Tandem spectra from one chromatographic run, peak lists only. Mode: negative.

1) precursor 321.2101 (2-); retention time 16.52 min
60.8355|39
96.9590|458
128.0017|24
132.4925|29
215.6505|124
252.9882|30
254.9859|62
300.9909|73
321.2106|999
339.8756|27

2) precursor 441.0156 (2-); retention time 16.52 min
59.4833|80
60.8338|160
96.9588|180
215.6335|175
215.6591|354
245.6564|80
302.1931|83
347.7687|80
441.0155|999

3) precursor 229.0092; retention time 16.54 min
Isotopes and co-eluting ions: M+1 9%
229.0091|999

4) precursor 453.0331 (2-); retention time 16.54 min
61.0059|118
61.0090|133
112.9847|139
143.0108|269
213.0140|448
215.5405|109
215.5770|186
302.2414|146
412.9931|98
453.0339|999

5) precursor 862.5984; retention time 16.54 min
99.1178|243
213.0138|536
217.2053|999
352.1112|223
651.5785|255

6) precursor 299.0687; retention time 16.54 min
61.0064|65
61.0095|57
126.8265|56
213.0142|91
217.1999|85
238.9940|85
253.2548|106
257.0216|999
278.9850|534
299.0675|522

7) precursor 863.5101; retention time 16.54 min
61.0035|617
62.0653|301
66.0496|418
69.9929|309
83.9490|292
213.0138|999
302.1886|577
372.7142|458
435.0210|383
437.5120|323

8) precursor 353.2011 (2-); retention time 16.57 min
57.2605|27
61.0070|59
62.9589|24
90.0420|26
96.9591|345
98.2396|25
126.1138|25
208.7026|30
266.9874|50
353.2010|999

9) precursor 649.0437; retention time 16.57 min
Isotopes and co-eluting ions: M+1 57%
61.0120|124
62.0592|113
216.0141|248
216.0399|342
435.0219|224
649.0483|999

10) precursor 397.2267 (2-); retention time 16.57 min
57.1254|95
59.0819|83
59.2186|80
60.8846|195
96.9592|421
99.1855|99
215.2778|632
270.7713|97
302.3456|95
397.2280|999

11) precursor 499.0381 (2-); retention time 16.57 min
50.5404|144
60.8831|232
143.3611|171
213.0139|195
215.2626|999
215.2874|179
302.2280|205
453.0343|805
490.5002|161
521.4732|149

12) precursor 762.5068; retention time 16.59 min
61.0065|618
61.0094|623
97.8987|477
103.0323|516
196.8603|610
255.2334|670
262.7766|565
302.2329|999
447.1660|591

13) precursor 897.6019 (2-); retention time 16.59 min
141.5824|120
214.9179|999
227.2011|454
302.1845|132
386.2216|149
485.5697|116
581.9218|128
597.9158|114
783.5031|168
1557.4670|131

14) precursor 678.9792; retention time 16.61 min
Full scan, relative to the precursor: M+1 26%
61.0106|78
83.9493|30
101.8484|30
166.9918|999
261.8627|37
314.9864|160
678.9767|119

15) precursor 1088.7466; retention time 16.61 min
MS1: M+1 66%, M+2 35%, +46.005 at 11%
101.0708|317
143.1175|288
155.0820|511
197.1290|999
217.9194|322
217.9406|948
256.2023|467
295.7876|300
893.6140|325
1088.7340|694

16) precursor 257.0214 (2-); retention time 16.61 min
61.0084|146
93.6643|99
112.9443|104
188.9960|128
213.0142|999
216.9898|273
217.9082|119
228.9882|152
257.0208|663
276.9816|115

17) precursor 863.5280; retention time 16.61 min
61.0086|658
90.0191|415
119.1116|339
181.1513|355
213.0141|999

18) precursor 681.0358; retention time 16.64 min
61.0146|784
88.9131|383
89.0798|330
109.0028|354
224.8402|386
293.1783|355
302.2366|999
681.0319|784

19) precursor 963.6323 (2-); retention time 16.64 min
137.5355|193
210.0179|811
216.6668|847
216.6891|294
227.2010|999
576.7740|239
849.0322|253
1339.2994|250

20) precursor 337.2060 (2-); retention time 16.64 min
61.0078|70
96.9591|284
116.9948|40
253.7533|40
266.9858|87
276.9887|47
296.9941|36
302.1924|64
316.9861|120
337.2059|999

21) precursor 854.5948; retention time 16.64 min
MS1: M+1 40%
61.0036|928
61.0065|487
74.0344|513
114.8959|389
200.1105|524
281.8666|440
302.1881|999
303.2344|496
537.2834|534

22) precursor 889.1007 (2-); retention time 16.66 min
134.0622|229
172.4727|214
227.2012|999
291.4816|260
448.1468|275
509.4895|295
652.3908|266

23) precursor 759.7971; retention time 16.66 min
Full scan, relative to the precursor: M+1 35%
53.9342|495
61.0028|464
61.0057|999
302.2397|712
431.0497|506
759.7892|639

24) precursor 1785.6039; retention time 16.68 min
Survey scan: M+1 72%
211.4609|414
218.8142|766
218.8349|999
257.6178|424
280.9202|518
332.8105|495
333.0892|501
537.1774|488
539.4432|770

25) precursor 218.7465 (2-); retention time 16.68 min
61.0168|172
64.8359|166
132.9900|211
154.9917|268
157.9077|160
170.9866|429
178.9923|473
198.9814|999
198.9991|446
199.0170|176

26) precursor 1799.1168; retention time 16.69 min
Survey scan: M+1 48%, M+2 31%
158.9257|449
302.2373|999
355.5575|298
428.4216|298
713.2860|414
745.7215|320
894.8544|325
926.5120|321
1128.1991|337
1799.0907|630

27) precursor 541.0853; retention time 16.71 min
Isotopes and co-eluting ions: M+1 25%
61.0099|57
144.9639|41
181.9053|40
193.0395|38
195.0226|91
213.0139|808
302.1924|66
456.2886|41
497.0955|999
520.1466|40

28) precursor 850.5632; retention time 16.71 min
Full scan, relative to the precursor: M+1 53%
61.0065|740
61.0096|999
251.1744|817
255.2355|969
317.2230|776
382.4082|760
493.3226|744
637.0475|857
687.6203|839
806.3968|784

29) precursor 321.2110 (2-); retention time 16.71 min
60.7375|55
96.9590|474
204.9877|35
216.8581|47
216.8822|63
252.9909|35
254.9854|75
280.9843|68
300.9892|67
321.2105|999

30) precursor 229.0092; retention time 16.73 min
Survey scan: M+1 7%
229.0091|999

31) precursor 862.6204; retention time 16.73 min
199.0709|555
213.0137|999
285.8031|562
459.7427|590

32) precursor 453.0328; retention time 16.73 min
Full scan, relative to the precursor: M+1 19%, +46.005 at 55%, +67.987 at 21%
80.0470|80
112.9844|118
143.0107|213
213.0145|460
217.1950|329
219.2165|89
328.2527|100
339.1030|100
433.0011|95
453.0337|999

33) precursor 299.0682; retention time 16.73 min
61.0098|120
116.9951|65
213.0145|114
232.9840|83
253.2546|89
257.0215|999
278.9848|429
299.0682|405

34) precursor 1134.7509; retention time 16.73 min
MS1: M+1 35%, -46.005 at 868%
94.8641|681
424.7335|741
705.5023|999

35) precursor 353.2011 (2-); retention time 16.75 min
60.5490|27
61.0081|46
68.2394|26
82.5272|25
96.9592|358
205.1244|30
266.9862|47
312.9887|35
332.9881|28
353.2011|999

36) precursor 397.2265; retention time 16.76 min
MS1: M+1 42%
60.8356|128
61.5778|74
63.5289|68
75.7136|73
95.4769|69
96.9591|379
215.6566|486
225.4879|75
356.9840|79
397.2267|999

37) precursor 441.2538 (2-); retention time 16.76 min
60.8341|204
96.9591|363
215.6473|628
309.8505|99
321.5815|89
441.2535|999

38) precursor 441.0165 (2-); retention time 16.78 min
51.9014|59
61.0073|140
85.2844|66
96.9593|168
100.4642|71
144.9657|68
179.0132|60
335.1812|61
441.0164|999
458.5365|70

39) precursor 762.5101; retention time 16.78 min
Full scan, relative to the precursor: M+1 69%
60.9636|283
87.0931|159
214.9089|999
214.9335|460
255.2337|200
598.3072|195
601.5267|174
616.2590|162

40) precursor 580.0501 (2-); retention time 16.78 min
60.9595|88
60.9626|62
162.7716|61
169.6824|64
214.9102|489
242.5133|60
249.6704|65
367.0331|90
527.6003|65
580.0496|999

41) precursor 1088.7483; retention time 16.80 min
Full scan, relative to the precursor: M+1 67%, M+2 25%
143.1176|464
155.0820|668
186.1238|999
197.1294|926
321.2708|350
341.9344|381
738.0838|340
761.3293|403

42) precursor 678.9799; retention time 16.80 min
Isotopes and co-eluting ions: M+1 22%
63.9770|32
105.8919|32
166.9921|999
217.9237|76
314.9880|176
636.8508|39
678.9833|152

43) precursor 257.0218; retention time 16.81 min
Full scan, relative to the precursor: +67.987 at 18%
61.0058|147
61.0089|105
213.0139|999
216.9893|239
217.9071|84
217.9464|100
228.9883|130

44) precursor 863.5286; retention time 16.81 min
61.0062|586
61.0093|548
196.2249|513
213.0145|999
221.8643|367
417.7422|418
422.3756|458
617.3430|370
698.0017|392

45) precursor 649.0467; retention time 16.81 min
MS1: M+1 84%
61.0044|353
435.0250|261
492.7454|178
620.8003|135
649.0426|999

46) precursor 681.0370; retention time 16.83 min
61.0118|963
110.0207|408
140.9468|413
302.2401|773
380.3056|380
681.0368|999

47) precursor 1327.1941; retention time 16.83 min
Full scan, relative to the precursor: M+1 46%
339.6686|747
725.6310|807
1006.2721|897
1116.9680|999

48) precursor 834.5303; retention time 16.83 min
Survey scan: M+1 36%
69.0271|710
91.1005|771
221.9246|825
285.2347|999

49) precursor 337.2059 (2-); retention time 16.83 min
60.7496|57
96.9591|292
155.8439|36
216.6625|157
232.9810|38
266.9875|109
268.9852|44
296.9945|37
316.9846|118
337.2063|999

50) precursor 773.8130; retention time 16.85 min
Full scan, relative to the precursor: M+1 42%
61.0060|999
74.0045|503
146.0748|480
178.7893|517
188.0469|561
262.0383|494
670.7208|594

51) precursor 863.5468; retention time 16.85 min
61.0083|635
213.0148|999
276.2599|341
302.2337|631
636.3841|349
643.1433|325

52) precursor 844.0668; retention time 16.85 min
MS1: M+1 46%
61.0056|999
78.5467|597
82.3456|560
83.1927|519
189.8546|563
207.5995|587

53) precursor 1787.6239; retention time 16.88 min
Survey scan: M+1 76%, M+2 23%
172.2254|207
302.2375|322
372.1845|186
497.4731|549
498.4742|185
541.4651|999
542.4671|291
559.4725|240
571.3676|232
723.7485|206

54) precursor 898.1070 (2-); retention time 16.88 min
143.0893|248
183.1856|258
199.1705|271
227.2016|999
354.1082|290
413.3803|285
539.0150|244
679.4128|386
679.9093|312
1229.6166|295

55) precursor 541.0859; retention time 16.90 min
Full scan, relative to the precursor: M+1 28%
144.9636|84
181.9607|36
195.0236|100
213.0139|786
217.0300|102
235.8032|36
257.0042|62
497.0961|999
514.7863|44

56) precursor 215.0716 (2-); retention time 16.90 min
70.9163|175
116.9949|295
125.8723|231
128.9958|206
166.9919|791
182.8587|298
194.9874|999
195.0057|283
218.9320|335

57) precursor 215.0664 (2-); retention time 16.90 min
61.0085|240
67.8702|215
125.8722|420
128.9954|312
157.8616|209
166.9921|972
182.8597|225
194.9884|999
195.0060|365

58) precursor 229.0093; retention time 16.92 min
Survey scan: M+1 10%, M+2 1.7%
229.0094|999

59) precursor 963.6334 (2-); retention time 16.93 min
210.0175|865
218.8161|279
218.8354|269
227.2004|999
267.4023|190
335.5290|227
346.9431|208
417.4645|229
826.3260|190
849.0319|230

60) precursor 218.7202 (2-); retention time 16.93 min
108.2008|165
111.1070|181
132.9899|250
170.9872|384
178.9920|485
190.9908|234
198.9820|999
198.9994|507

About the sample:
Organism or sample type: Mus musculus
Acquired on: Thermo Q Exactive HF-X Orbitrap
This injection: strain: C57BL/6J; extract: water/methanol/MTBE liquid-liquid partition; method: reversed phase C18 lipidomics, positive/negative switching; genotype: wild type; material: liver; experimental factor(s): p53 +/+
Dataset: p53 K316P mutation results in increased liver triglyceride levels and increased rates of de novo lipogenesis.
Accession: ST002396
